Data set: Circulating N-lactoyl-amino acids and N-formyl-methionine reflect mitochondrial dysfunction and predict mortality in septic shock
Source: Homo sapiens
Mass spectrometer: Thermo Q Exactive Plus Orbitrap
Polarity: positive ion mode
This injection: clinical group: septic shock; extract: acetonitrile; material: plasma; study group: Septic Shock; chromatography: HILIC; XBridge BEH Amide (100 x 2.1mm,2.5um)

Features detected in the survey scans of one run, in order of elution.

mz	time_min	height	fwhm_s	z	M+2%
156.077	5.27	5.5e5	14	-	-
112.051	5.27	4.8e5	5	-	-
191.103	5.27	4.6e5	7	-	-
183.038	5.27	4.1e5	5	-	-
308.141	5.27	3.6e5	3	-	-
265.105	5.27	3.6e5	6	-	-
249.085	5.27	2.8e5	7	-	-
188.092	5.27	2.7e5	12	-	-
416.142	5.27	2.0e5	7	-	-
471.260	5.27	2.0e5	7	-	-
232.129	5.27	2.0e5	5	-	-
136.062	5.27	1.9e5	5	-	-
136.037	5.27	1.7e5	6	-	-
196.118	5.27	1.6e5	16	-	-
81.045	5.27	1.5e5	30	-	-
74.060	5.27	1.5e5	71	-	-
418.157	5.27	1.4e5	15	-	-
147.113	5.27	1.3e5	15	-	-
127.033	5.27	9.9e4	5	-	-
200.014	5.27	9.5e4	5	-	-
158.118	5.27	8.6e4	9	-	-
386.124	5.27	8.2e4	7	-	-
334.140	5.29	9.5e5	5	-	-
459.154	5.29	9.1e5	6	-	-
302.142	5.29	6.5e5	5	-	-
208.100	5.29	5.8e5	6	-	-
337.064	5.29	5.5e5	7	-	-
110.071	5.29	3.8e5	6	-	-
139.098	5.29	3.6e5	7	-	-
358.222	5.29	2.8e5	6	-	-
258.109	5.29	2.7e5	5	-	-
176.092	5.29	2.3e5	7	-	-
227.139	5.29	1.9e5	7	-	-
220.064	5.29	1.6e5	5	-	-
72.044	5.29	1.3e5	5	-	-
116.107	5.29	1.3e5	19	-	-
244.093	5.29	1.0e5	6	-	-
192.102	5.29	9.5e4	8	-	-
124.039	5.29	8.0e4	9	-	-
305.134	5.31	1.2e6	5	1	-
